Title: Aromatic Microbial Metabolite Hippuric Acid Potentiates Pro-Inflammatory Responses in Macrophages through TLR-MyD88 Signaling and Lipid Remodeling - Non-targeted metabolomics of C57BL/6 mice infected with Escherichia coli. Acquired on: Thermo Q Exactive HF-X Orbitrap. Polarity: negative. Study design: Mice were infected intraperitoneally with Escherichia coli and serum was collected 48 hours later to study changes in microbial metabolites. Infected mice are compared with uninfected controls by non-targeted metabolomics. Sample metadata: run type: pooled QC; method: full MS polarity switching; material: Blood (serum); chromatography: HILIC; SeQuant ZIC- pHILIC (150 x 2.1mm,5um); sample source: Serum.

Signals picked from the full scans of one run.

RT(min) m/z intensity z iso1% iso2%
11.14 85.0295 3.0e6 1 3 -
11.14 138.0196 2.6e6 - - -
11.14 94.9903 2.5e6 - - -
11.14 143.1077 2.2e6 - - -
11.14 372.8904 1.0e6 - - -
11.14 106.9647 5.5e5 - - -
11.15 314.8805 2.4e5 - - -
11.17 264.9427 4.0e6 1 4 4
11.17 96.9693 3.2e6 - - -
11.17 91.0221 2.1e6 - - -
11.17 174.9750 4.6e5 - - -
11.17 359.0024 3.5e5 - - -
11.17 158.9254 2.5e5 - - -
11.17 174.9716 2.0e5 - - -
11.19 84.0091 4.0e6 - - -
11.19 166.9751 2.2e6 - - -
11.19 115.0764 1.4e6 - - -
11.19 174.9602 1.1e6 - - -
11.19 191.0142 1.0e6 - - -
11.19 191.0407 3.3e5 - - -
11.19 80.9652 2.9e5 - - -
11.19 191.0106 2.1e5 - - -
11.21 448.8885 1.7e6 - - -
11.21 90.9336 4.5e5 - - -
11.21 289.9907 4.5e5 - - -
11.21 470.8578 4.4e5 - - -
11.21 274.9285 4.1e5 - - -
11.21 176.9264 4.0e5 - - -
11.21 233.1548 3.4e5 - - -
11.21 95.0063 3.0e5 - - -
11.21 346.9026 2.9e5 - - -
11.21 118.9420 2.7e5 - - -
11.21 136.9400 2.5e5 - - -
11.21 236.9349 2.2e5 - - -
11.23 97.9594 1.2e6 - - -
11.23 101.0608 1.2e6 - - -
11.23 212.9892 7.4e5 - - -
11.23 344.9070 5.3e5 - - -
11.23 79.9574 4.4e5 - - -
11.23 294.8936 3.4e5 - - -
